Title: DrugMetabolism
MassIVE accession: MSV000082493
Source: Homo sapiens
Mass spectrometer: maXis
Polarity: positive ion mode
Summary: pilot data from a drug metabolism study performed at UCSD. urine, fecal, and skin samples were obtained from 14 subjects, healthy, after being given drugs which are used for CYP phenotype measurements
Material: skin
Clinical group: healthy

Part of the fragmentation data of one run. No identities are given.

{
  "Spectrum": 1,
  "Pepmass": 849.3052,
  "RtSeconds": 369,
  "peak_list": [[188.105, 5], [233.178, 7], [283.262, 5], [337.100, 14], [372.060, 6], [421.322, 5], [492.388, 6], [845.600, 6], [847.607, 13], [849.302, 100]]
}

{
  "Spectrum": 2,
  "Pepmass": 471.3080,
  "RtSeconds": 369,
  "peak_list": [[181.078, 12], [235.225, 14], [285.230, 12], [303.833, 16], [307.125, 11], [320.236, 10], [324.087, 28], [466.709, 11], [469.380, 32], [471.307, 100]]
}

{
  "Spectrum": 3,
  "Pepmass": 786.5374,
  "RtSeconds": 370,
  "peak_list": [[117.087, 10], [337.101, 10], [365.137, 39], [366.145, 15], [445.229, 9], [783.549, 17], [783.870, 21], [784.203, 16], [784.544, 14], [786.539, 100]]
}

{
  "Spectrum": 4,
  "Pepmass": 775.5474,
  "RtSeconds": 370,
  "peak_list": [[101.091, 46], [175.127, 40], [186.123, 94], [215.143, 100], [233.175, 43], [244.166, 56], [302.207, 43], [389.253, 42], [447.288, 62], [505.336, 41]]
}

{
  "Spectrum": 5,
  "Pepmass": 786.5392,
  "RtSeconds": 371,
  "peak_list": [[175.128, 5], [365.136, 20], [679.460, 5], [783.542, 9], [783.877, 11], [784.063, 6], [784.212, 7], [784.545, 7], [784.613, 7], [786.539, 100]]
}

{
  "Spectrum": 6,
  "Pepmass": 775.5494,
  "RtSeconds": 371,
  "peak_list": [[117.087, 81], [186.122, 100], [215.143, 62], [233.177, 36], [244.164, 85], [273.187, 70], [302.207, 62], [331.228, 48], [447.294, 46], [621.418, 45]]
}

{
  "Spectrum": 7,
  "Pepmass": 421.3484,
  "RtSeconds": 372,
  "peak_list": [[85.095, 20], [109.099, 15], [127.143, 20], [149.022, 79], [180.988, 25], [189.173, 15], [217.160, 75], [218.161, 18], [403.345, 17], [421.350, 100]]
}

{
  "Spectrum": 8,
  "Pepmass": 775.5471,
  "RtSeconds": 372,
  "peak_list": [[117.087, 47], [175.132, 71], [186.122, 99], [215.144, 95], [244.163, 91], [273.187, 100], [302.208, 62], [447.294, 47], [505.336, 57], [621.422, 44]]
}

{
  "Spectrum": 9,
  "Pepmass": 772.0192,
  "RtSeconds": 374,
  "peak_list": [[117.087, 74], [157.103, 50], [175.131, 72], [186.124, 54], [215.144, 78], [244.165, 100], [447.291, 67], [505.332, 64], [679.459, 64], [772.018, 91]]
}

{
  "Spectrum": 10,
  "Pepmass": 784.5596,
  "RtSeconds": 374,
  "peak_list": [[99.076, 36], [117.087, 44], [157.121, 39], [206.133, 31], [215.152, 32], [365.136, 33], [563.371, 31], [781.607, 100], [782.588, 46], [784.556, 70]]
}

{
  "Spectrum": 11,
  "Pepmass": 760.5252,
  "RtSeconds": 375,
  "peak_list": [[108.083, 67], [115.073, 29], [117.087, 64], [137.103, 41], [166.125, 39], [175.131, 100], [204.152, 39], [233.173, 75], [262.197, 34], [291.213, 48]]
}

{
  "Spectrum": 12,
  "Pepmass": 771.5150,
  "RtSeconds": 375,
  "peak_list": [[117.087, 42], [157.099, 24], [186.121, 32], [215.145, 31], [233.172, 28], [273.185, 29], [447.296, 27], [563.376, 37], [769.674, 26], [771.514, 100]]
}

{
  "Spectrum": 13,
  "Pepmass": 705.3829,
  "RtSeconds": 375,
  "peak_list": [[133.083, 13], [227.111, 5], [365.139, 100], [366.141, 28], [366.183, 6], [420.174, 6], [625.482, 7], [702.555, 8], [703.489, 6], [705.386, 95]]
}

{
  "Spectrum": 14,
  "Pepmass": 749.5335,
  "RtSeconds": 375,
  "peak_list": [[87.039, 27], [117.087, 59], [166.124, 37], [745.429, 32], [745.517, 79], [745.843, 100], [746.172, 43], [746.537, 27], [747.473, 26], [747.559, 27]]
}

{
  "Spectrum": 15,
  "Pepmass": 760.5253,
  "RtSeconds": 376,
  "peak_list": [[108.082, 24], [115.071, 33], [117.088, 79], [137.104, 56], [166.125, 32], [175.131, 67], [204.152, 42], [233.174, 100], [262.195, 41], [291.213, 34]]
}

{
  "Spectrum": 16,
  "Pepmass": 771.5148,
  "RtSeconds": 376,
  "peak_list": [[186.124, 35], [215.145, 27], [233.172, 32], [244.165, 25], [337.102, 31], [445.279, 21], [505.335, 22], [621.425, 20], [769.675, 32], [771.515, 100]]
}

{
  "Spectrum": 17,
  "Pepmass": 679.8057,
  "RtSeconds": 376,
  "peak_list": [[99.077, 4], [248.161, 5], [337.105, 55], [338.109, 15], [365.136, 100], [366.137, 32], [367.147, 6], [368.149, 4], [380.248, 6], [603.446, 6]]
}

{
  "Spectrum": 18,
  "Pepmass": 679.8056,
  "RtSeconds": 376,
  "peak_list": [[247.829, 3], [337.106, 28], [338.110, 9], [339.111, 4], [365.136, 100], [366.141, 15], [367.144, 3], [438.289, 4], [447.300, 3], [603.437, 5]]
}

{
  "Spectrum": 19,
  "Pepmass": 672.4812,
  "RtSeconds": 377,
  "peak_list": [[99.076, 37], [108.084, 56], [117.089, 70], [137.106, 29], [166.128, 100], [175.132, 41], [195.805, 32], [215.144, 43], [224.168, 39], [233.178, 34]]
}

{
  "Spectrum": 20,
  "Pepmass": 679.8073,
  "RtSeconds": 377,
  "peak_list": [[244.164, 3], [337.104, 42], [338.109, 8], [365.136, 100], [366.141, 22], [367.144, 3], [380.247, 4], [467.306, 5], [554.368, 3], [677.489, 3]]
}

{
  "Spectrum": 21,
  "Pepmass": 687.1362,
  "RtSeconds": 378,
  "peak_list": [[245.233, 10], [365.134, 11], [409.266, 10], [534.827, 10], [621.426, 14], [683.445, 11], [685.373, 11], [685.429, 40], [685.508, 14], [687.138, 100]]
}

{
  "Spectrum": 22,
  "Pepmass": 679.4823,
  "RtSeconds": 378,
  "peak_list": [[117.086, 4], [247.831, 4], [337.104, 45], [338.107, 10], [365.137, 100], [366.139, 22], [367.147, 3], [409.272, 3], [467.306, 3], [677.482, 3]]
}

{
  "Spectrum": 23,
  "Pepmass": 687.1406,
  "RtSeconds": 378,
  "peak_list": [[117.089, 8], [175.132, 12], [283.266, 11], [351.233, 9], [505.335, 11], [554.378, 8], [679.456, 8], [685.442, 60], [685.519, 10], [687.136, 100]]
}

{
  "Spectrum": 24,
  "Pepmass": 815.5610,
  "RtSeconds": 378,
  "peak_list": [[115.072, 10], [117.088, 10], [157.120, 8], [215.148, 9], [634.580, 8], [647.428, 15], [735.526, 11], [813.537, 11], [813.650, 12], [815.563, 100]]
}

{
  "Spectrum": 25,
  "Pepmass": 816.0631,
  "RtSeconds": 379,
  "peak_list": [[117.088, 6], [175.136, 8], [244.172, 7], [337.109, 9], [652.593, 19], [735.530, 6], [813.077, 6], [813.643, 11], [814.548, 21], [816.061, 100]]
}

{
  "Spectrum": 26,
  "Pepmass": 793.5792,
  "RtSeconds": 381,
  "peak_list": [[115.072, 45], [117.087, 64], [137.104, 41], [157.119, 25], [166.126, 26], [175.130, 68], [204.155, 39], [233.174, 100], [262.196, 55], [291.217, 25]]
}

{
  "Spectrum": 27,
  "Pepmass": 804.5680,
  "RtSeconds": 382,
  "peak_list": [[99.076, 56], [117.088, 69], [186.121, 75], [215.142, 74], [244.165, 100], [273.187, 73], [302.207, 86], [447.292, 65], [563.375, 66], [801.038, 58]]
}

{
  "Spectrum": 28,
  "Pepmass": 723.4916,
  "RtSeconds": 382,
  "peak_list": [[439.204, 12], [495.266, 26], [551.328, 35], [552.332, 10], [607.393, 47], [608.396, 19], [663.455, 100], [664.457, 45], [665.464, 12], [685.434, 27]]
}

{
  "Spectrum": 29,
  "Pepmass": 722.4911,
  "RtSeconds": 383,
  "peak_list": [[439.203, 8], [495.268, 16], [551.328, 25], [552.332, 11], [607.389, 35], [608.392, 12], [663.454, 100], [664.456, 46], [665.459, 11], [685.438, 12]]
}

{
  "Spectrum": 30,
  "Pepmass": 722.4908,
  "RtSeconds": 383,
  "peak_list": [[117.087, 6], [495.267, 12], [551.329, 16], [552.329, 6], [607.391, 26], [608.395, 10], [663.455, 100], [664.457, 45], [665.460, 8], [685.434, 14]]
}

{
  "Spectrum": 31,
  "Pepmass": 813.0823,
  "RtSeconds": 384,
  "peak_list": [[157.114, 52], [175.133, 37], [186.119, 40], [233.176, 37], [273.191, 44], [563.372, 40], [621.415, 33], [679.465, 36], [795.530, 49], [813.078, 100]]
}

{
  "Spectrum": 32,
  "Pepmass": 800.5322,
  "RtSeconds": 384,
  "peak_list": [[117.086, 58], [175.132, 67], [186.122, 51], [215.144, 55], [273.187, 86], [302.208, 45], [447.295, 73], [505.333, 39], [563.379, 39], [800.539, 100]]
}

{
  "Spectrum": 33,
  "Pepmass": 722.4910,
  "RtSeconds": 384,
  "peak_list": [[439.204, 9], [495.266, 19], [551.328, 19], [552.333, 9], [607.392, 28], [608.393, 14], [663.454, 100], [664.458, 43], [665.456, 9], [685.434, 15]]
}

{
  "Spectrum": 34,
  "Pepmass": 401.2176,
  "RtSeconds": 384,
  "peak_list": [[115.965, 12], [163.075, 21], [246.920, 10], [318.979, 10], [352.678, 100], [353.181, 33], [353.675, 14], [354.174, 21], [399.309, 41], [399.350, 15]]
}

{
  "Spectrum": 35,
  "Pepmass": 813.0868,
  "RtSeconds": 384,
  "peak_list": [[81.025, 55], [215.145, 88], [233.172, 52], [273.183, 84], [302.217, 53], [554.375, 52], [652.590, 67], [653.604, 57], [679.469, 54], [813.088, 100]]
}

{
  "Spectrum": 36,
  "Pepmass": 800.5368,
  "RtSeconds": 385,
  "peak_list": [[117.088, 38], [186.124, 76], [215.144, 47], [233.172, 42], [244.165, 58], [273.188, 34], [302.209, 40], [389.250, 38], [679.459, 39], [800.540, 100]]
}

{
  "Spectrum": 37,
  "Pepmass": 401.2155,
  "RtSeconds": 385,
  "peak_list": [[163.072, 23], [187.097, 8], [352.679, 100], [353.183, 12], [353.677, 31], [354.180, 14], [389.703, 31], [399.254, 20], [399.308, 54], [399.362, 9]]
}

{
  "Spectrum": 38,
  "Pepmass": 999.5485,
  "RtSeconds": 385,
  "peak_list": [[101.094, 4], [117.087, 9], [166.125, 3], [175.131, 5], [176.133, 4], [233.182, 5], [337.104, 100], [338.108, 23], [685.440, 24], [686.436, 8]]
}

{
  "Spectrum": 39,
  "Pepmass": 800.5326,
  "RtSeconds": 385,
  "peak_list": [[117.090, 68], [175.130, 98], [233.174, 60], [273.186, 59], [447.300, 46], [563.380, 47], [679.460, 60], [737.504, 57], [797.607, 50], [800.541, 100]]
}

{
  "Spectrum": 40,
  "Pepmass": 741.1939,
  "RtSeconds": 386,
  "peak_list": [[299.060, 100], [300.060, 38], [355.068, 38], [359.026, 45], [415.033, 35], [429.087, 52], [430.096, 40], [503.106, 71], [737.599, 60], [738.593, 63]]
}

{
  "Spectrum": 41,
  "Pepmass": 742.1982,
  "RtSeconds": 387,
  "peak_list": [[108.082, 41], [117.085, 37], [175.130, 58], [262.255, 60], [299.065, 100], [300.065, 34], [415.046, 37], [503.099, 59], [724.578, 62], [738.605, 43]]
}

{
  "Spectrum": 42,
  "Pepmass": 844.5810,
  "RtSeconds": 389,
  "peak_list": [[157.100, 4], [201.125, 5], [244.163, 5], [683.691, 4], [804.123, 4], [841.641, 8], [841.909, 6], [842.579, 10], [842.913, 4], [844.580, 100]]
}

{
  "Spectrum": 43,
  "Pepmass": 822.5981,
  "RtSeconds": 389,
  "peak_list": [[108.078, 38], [115.075, 27], [117.087, 100], [137.101, 31], [175.127, 83], [204.156, 62], [233.173, 74], [262.195, 33], [291.221, 61], [349.262, 28]]
}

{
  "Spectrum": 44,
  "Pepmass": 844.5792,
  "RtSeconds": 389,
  "peak_list": [[186.123, 3], [273.190, 4], [302.209, 3], [365.137, 5], [841.578, 7], [841.897, 3], [842.100, 8], [842.258, 3], [842.600, 5], [844.580, 100]]
}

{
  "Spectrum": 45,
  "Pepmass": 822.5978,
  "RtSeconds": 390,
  "peak_list": [[87.040, 44], [101.091, 38], [115.071, 36], [117.088, 72], [175.131, 77], [204.154, 39], [233.174, 100], [262.192, 54], [349.256, 30], [483.346, 27]]
}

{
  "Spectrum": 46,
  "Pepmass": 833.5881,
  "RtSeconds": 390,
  "peak_list": [[115.070, 59], [117.087, 71], [175.133, 100], [186.122, 99], [215.144, 69], [233.175, 71], [273.185, 82], [302.207, 100], [360.249, 60], [447.296, 59]]
}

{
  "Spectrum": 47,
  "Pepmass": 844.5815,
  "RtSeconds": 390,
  "peak_list": [[117.085, 2], [186.123, 2], [214.146, 2], [499.335, 2], [679.464, 2], [841.592, 3], [841.922, 4], [842.112, 3], [842.592, 5], [844.578, 100]]
}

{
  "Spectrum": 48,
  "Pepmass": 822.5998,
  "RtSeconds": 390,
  "peak_list": [[115.071, 43], [117.089, 51], [137.102, 45], [166.125, 35], [175.132, 91], [195.148, 33], [204.154, 36], [233.175, 100], [262.202, 37], [291.217, 52]]
}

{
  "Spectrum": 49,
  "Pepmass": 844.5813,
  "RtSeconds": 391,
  "peak_list": [[157.102, 2], [157.119, 2], [186.126, 1], [505.332, 1], [622.415, 2], [841.592, 2], [841.910, 2], [842.097, 5], [842.602, 7], [844.580, 100]]
}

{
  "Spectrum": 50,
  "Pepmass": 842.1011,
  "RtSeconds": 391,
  "peak_list": [[117.086, 62], [175.132, 76], [273.180, 47], [302.205, 46], [365.134, 49], [525.354, 32], [564.384, 37], [795.529, 32], [839.658, 83], [842.102, 100]]
}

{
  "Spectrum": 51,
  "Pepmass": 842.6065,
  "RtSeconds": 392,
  "peak_list": [[115.073, 22], [117.086, 23], [157.123, 24], [175.132, 28], [233.175, 24], [273.184, 20], [621.420, 35], [839.652, 76], [840.664, 40], [842.603, 100]]
}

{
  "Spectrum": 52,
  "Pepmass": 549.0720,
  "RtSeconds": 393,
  "peak_list": [[87.038, 29], [99.072, 22], [108.082, 81], [117.086, 100], [137.105, 51], [173.113, 20], [175.131, 78], [195.149, 21], [233.173, 37], [547.427, 30]]
}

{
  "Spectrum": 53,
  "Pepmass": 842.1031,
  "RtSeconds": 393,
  "peak_list": [[117.088, 35], [175.132, 37], [186.123, 33], [195.149, 29], [215.152, 31], [273.185, 30], [447.299, 49], [839.598, 33], [839.659, 100], [842.103, 77]]
}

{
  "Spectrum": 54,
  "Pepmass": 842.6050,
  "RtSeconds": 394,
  "peak_list": [[175.129, 15], [186.126, 22], [244.168, 14], [621.413, 35], [738.500, 14], [839.660, 100], [840.647, 36], [840.673, 32], [841.092, 15], [842.602, 58]]
}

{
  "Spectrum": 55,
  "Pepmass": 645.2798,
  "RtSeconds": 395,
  "peak_list": [[117.087, 1], [173.013, 1], [175.132, 2], [233.176, 1], [283.267, 2], [337.104, 3], [357.866, 1], [377.742, 1], [643.272, 1], [645.281, 100]]
}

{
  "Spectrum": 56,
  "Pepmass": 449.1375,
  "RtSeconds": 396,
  "peak_list": [[85.091, 14], [149.021, 10], [295.047, 9], [367.081, 22], [403.111, 12], [426.122, 100], [427.138, 9], [428.114, 30], [429.132, 12], [447.286, 8]]
}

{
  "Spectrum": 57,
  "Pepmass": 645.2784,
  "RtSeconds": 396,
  "peak_list": [[115.071, 2], [175.129, 2], [279.165, 2], [337.103, 6], [617.423, 2], [629.252, 4], [630.254, 4], [643.449, 2], [643.512, 3], [645.280, 100]]
}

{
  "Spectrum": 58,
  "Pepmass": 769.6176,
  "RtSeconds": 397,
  "peak_list": [[108.087, 8], [166.104, 7], [194.997, 7], [249.002, 6], [412.364, 6], [575.707, 7], [762.655, 6], [766.663, 6], [767.600, 72], [769.612, 100]]
}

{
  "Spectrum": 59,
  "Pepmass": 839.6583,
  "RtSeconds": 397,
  "peak_list": [[117.086, 16], [157.119, 7], [233.179, 10], [291.221, 17], [325.913, 9], [365.135, 10], [389.263, 7], [505.332, 10], [837.648, 8], [839.658, 100]]
}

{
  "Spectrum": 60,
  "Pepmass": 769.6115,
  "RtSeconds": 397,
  "peak_list": [[101.092, 8], [117.088, 6], [147.042, 7], [186.125, 9], [189.090, 8], [299.737, 6], [765.583, 7], [766.599, 8], [767.600, 73], [769.617, 100]]
}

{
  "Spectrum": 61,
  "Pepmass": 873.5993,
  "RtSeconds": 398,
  "peak_list": [[186.120, 15], [347.247, 9], [349.207, 10], [371.737, 8], [409.259, 10], [496.342, 13], [641.430, 8], [871.123, 11], [871.682, 11], [873.604, 100]]
}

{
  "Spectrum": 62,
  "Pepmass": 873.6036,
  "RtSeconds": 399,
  "peak_list": [[101.089, 7], [273.189, 6], [283.265, 8], [380.247, 7], [496.335, 8], [737.505, 6], [870.612, 7], [870.702, 10], [871.156, 11], [873.595, 100]]
}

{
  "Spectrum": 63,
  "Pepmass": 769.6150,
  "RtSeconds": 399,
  "peak_list": [[87.038, 6], [117.088, 8], [175.129, 5], [337.104, 6], [339.179, 6], [535.346, 5], [765.177, 5], [766.605, 6], [767.600, 46], [769.615, 100]]
}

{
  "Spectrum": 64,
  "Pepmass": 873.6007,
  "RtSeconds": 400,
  "peak_list": [[99.073, 6], [186.119, 5], [217.107, 10], [389.258, 5], [441.303, 6], [505.322, 5], [583.395, 5], [729.516, 5], [871.639, 5], [873.601, 100]]
}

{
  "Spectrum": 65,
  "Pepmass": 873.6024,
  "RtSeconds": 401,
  "peak_list": [[99.075, 2], [244.160, 3], [245.170, 2], [309.280, 3], [505.335, 3], [869.667, 3], [871.128, 13], [871.618, 7], [871.688, 3], [873.601, 100]]
}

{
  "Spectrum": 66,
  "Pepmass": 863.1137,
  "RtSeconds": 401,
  "peak_list": [[175.129, 79], [186.123, 65], [215.141, 100], [233.172, 55], [244.165, 64], [273.187, 75], [505.331, 57], [563.381, 55], [737.502, 50], [859.078, 63]]
}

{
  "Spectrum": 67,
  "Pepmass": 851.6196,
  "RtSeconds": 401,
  "peak_list": [[99.076, 65], [115.073, 48], [117.087, 100], [137.104, 42], [166.128, 41], [175.132, 85], [204.156, 40], [233.174, 90], [291.218, 44], [349.259, 38]]
}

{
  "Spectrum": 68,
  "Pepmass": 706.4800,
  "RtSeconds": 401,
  "peak_list": [[99.076, 4], [191.000, 3], [269.059, 3], [365.138, 100], [366.138, 16], [367.147, 3], [564.505, 3], [645.280, 3], [646.281, 3], [706.485, 26]]
}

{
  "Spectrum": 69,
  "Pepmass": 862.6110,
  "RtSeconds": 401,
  "peak_list": [[99.077, 46], [117.088, 73], [175.129, 100], [215.145, 47], [233.175, 52], [244.161, 46], [273.185, 85], [331.228, 49], [858.571, 76], [859.084, 86]]
}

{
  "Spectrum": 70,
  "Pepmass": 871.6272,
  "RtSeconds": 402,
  "peak_list": [[157.109, 30], [273.191, 41], [302.714, 28], [677.446, 31], [737.493, 35], [737.527, 28], [796.545, 39], [853.567, 30], [869.666, 53], [871.626, 100]]
}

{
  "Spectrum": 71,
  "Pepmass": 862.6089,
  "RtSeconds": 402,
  "peak_list": [[117.087, 61], [175.130, 70], [186.123, 68], [215.145, 64], [244.167, 60], [273.187, 100], [302.208, 45], [447.291, 45], [858.579, 42], [859.080, 82]]
}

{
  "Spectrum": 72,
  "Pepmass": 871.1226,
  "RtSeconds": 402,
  "peak_list": [[117.088, 47], [186.124, 46], [244.174, 42], [273.182, 51], [389.271, 51], [447.294, 41], [505.330, 58], [621.409, 56], [679.459, 42], [871.124, 100]]
}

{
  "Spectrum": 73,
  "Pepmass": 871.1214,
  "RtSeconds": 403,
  "peak_list": [[117.089, 60], [233.170, 55], [244.168, 66], [360.256, 57], [447.292, 72], [505.343, 78], [583.415, 57], [795.554, 100], [853.598, 62], [871.115, 97]]
}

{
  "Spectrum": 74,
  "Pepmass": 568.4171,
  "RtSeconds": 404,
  "peak_list": [[99.075, 33], [108.083, 96], [117.085, 81], [137.105, 36], [175.130, 100], [233.180, 29], [367.269, 28], [411.360, 70], [412.368, 21], [566.570, 30]]
}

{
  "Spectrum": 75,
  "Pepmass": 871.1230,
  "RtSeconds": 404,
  "peak_list": [[175.128, 30], [215.145, 39], [233.176, 66], [244.166, 35], [273.189, 35], [389.261, 37], [447.298, 48], [563.381, 29], [679.470, 54], [871.128, 100]]
}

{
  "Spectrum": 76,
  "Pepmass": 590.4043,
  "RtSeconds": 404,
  "peak_list": [[99.074, 9], [108.082, 21], [139.077, 8], [156.077, 10], [203.088, 12], [227.198, 14], [251.803, 9], [261.135, 12], [365.244, 9], [590.400, 100]]
}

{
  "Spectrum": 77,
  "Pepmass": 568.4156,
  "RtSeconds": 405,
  "peak_list": [[99.076, 35], [108.082, 59], [117.087, 100], [137.105, 61], [166.124, 21], [175.131, 36], [204.152, 20], [233.174, 18], [282.275, 21], [411.363, 22]]
}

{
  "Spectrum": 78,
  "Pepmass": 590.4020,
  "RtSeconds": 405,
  "peak_list": [[108.082, 19], [115.073, 17], [117.089, 17], [227.214, 15], [232.119, 18], [247.058, 18], [247.829, 20], [290.151, 17], [389.256, 17], [590.395, 100]]
}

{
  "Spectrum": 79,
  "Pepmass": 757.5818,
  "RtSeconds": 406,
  "peak_list": [[99.078, 13], [186.124, 15], [194.108, 14], [247.831, 15], [273.187, 11], [438.292, 11], [467.312, 12], [554.369, 10], [753.615, 18], [757.578, 100]]
}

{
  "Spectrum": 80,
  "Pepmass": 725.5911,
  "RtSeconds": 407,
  "peak_list": [[323.134, 7], [337.101, 7], [607.395, 13], [608.405, 6], [663.452, 27], [664.464, 11], [685.433, 8], [686.446, 11], [723.575, 18], [725.589, 100]]
}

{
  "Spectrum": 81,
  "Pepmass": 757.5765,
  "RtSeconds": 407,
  "peak_list": [[175.129, 17], [186.124, 10], [389.248, 12], [409.259, 17], [409.775, 10], [467.303, 34], [495.317, 10], [496.828, 11], [525.345, 12], [757.582, 100]]
}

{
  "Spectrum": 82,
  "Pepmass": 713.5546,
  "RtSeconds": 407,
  "peak_list": [[166.127, 14], [175.136, 8], [215.139, 7], [563.389, 7], [621.435, 7], [709.598, 7], [710.130, 8], [710.470, 8], [710.799, 16], [713.550, 100]]
}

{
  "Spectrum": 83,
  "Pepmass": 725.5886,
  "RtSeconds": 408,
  "peak_list": [[309.282, 5], [551.328, 6], [552.339, 6], [607.385, 11], [663.461, 13], [664.469, 13], [665.440, 5], [685.445, 15], [723.578, 12], [725.591, 100]]
}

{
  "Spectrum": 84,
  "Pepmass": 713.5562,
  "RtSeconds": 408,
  "peak_list": [[87.040, 4], [166.128, 4], [367.131, 4], [621.431, 5], [710.130, 5], [710.464, 9], [710.613, 5], [711.435, 4], [711.584, 6], [713.557, 100]]
}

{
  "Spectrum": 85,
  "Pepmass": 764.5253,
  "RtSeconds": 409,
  "peak_list": [[99.076, 10], [137.102, 10], [175.130, 8], [261.139, 8], [283.263, 11], [291.209, 9], [337.101, 10], [757.536, 9], [761.575, 10], [764.524, 100]]
}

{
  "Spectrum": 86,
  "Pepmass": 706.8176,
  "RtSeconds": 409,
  "peak_list": [[99.075, 5], [193.773, 7], [194.779, 5], [227.200, 12], [283.263, 14], [337.106, 5], [365.137, 100], [366.138, 30], [367.147, 5], [706.819, 22]]
}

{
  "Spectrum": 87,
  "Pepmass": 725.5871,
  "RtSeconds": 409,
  "peak_list": [[309.279, 8], [495.264, 17], [551.329, 17], [607.382, 12], [607.422, 8], [663.450, 37], [664.457, 14], [685.436, 10], [686.438, 11], [725.591, 100]]
}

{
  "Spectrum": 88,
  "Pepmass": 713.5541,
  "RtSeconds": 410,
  "peak_list": [[99.073, 5], [117.087, 8], [166.137, 5], [563.375, 5], [710.464, 7], [710.551, 4], [710.811, 8], [711.444, 4], [711.562, 12], [713.555, 100]]
}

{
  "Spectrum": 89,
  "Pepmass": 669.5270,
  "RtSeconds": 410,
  "peak_list": [[133.082, 5], [139.997, 5], [265.048, 6], [325.201, 10], [337.085, 5], [365.135, 14], [379.161, 6], [549.623, 5], [666.721, 7], [669.526, 100]]
}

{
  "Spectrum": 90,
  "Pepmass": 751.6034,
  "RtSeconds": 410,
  "peak_list": [[99.074, 18], [108.079, 20], [117.089, 22], [137.105, 33], [166.125, 28], [175.131, 19], [186.124, 20], [215.158, 17], [233.173, 17], [751.603, 100]]
}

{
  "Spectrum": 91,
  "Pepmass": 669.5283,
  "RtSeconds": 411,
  "peak_list": [[117.083, 4], [141.083, 3], [227.206, 3], [311.289, 5], [325.204, 4], [365.136, 7], [666.205, 6], [666.449, 8], [667.508, 3], [669.527, 100]]
}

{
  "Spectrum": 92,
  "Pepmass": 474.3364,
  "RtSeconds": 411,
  "peak_list": [[105.035, 4], [229.079, 4], [237.109, 5], [332.174, 4], [345.010, 4], [362.211, 46], [363.213, 18], [391.194, 8], [426.799, 6], [474.338, 100]]
}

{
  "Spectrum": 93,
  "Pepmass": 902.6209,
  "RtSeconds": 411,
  "peak_list": [[206.141, 4], [244.169, 5], [447.294, 4], [622.430, 4], [899.139, 6], [899.661, 6], [900.144, 8], [900.652, 9], [901.116, 8], [902.625, 100]]
}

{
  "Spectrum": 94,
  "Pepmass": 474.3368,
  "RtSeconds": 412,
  "peak_list": [[173.007, 3], [192.069, 5], [253.064, 3], [264.101, 2], [276.103, 3], [362.206, 33], [363.214, 17], [394.035, 2], [445.097, 3], [474.337, 100]]
}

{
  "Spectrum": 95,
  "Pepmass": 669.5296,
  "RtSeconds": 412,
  "peak_list": [[176.970, 3], [233.153, 3], [325.193, 10], [337.100, 3], [365.139, 3], [449.359, 3], [666.453, 3], [667.384, 3], [667.511, 7], [669.530, 100]]
}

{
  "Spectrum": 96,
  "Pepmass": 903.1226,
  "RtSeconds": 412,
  "peak_list": [[99.076, 4], [233.170, 5], [447.288, 4], [679.452, 4], [737.508, 4], [900.151, 10], [900.639, 13], [901.146, 7], [901.609, 25], [903.124, 100]]
}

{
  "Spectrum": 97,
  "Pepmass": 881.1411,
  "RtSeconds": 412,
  "peak_list": [[99.076, 26], [137.101, 56], [157.120, 27], [166.129, 31], [175.132, 52], [204.154, 29], [217.106, 38], [233.176, 100], [262.197, 28], [291.215, 52]]
}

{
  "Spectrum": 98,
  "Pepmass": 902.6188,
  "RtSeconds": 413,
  "peak_list": [[117.087, 2], [233.178, 3], [273.185, 3], [360.250, 2], [621.423, 3], [899.286, 2], [899.643, 2], [900.151, 7], [900.642, 14], [902.624, 100]]
}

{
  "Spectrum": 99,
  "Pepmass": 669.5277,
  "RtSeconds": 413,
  "peak_list": [[117.087, 4], [125.096, 3], [249.265, 3], [325.201, 7], [365.135, 11], [366.148, 4], [666.459, 6], [666.576, 4], [667.540, 8], [669.527, 100]]
}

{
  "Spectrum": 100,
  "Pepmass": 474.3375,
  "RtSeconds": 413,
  "peak_list": [[148.116, 4], [190.875, 5], [215.058, 5], [264.101, 5], [318.792, 4], [362.211, 62], [363.216, 18], [421.233, 5], [453.209, 5], [474.339, 100]]
}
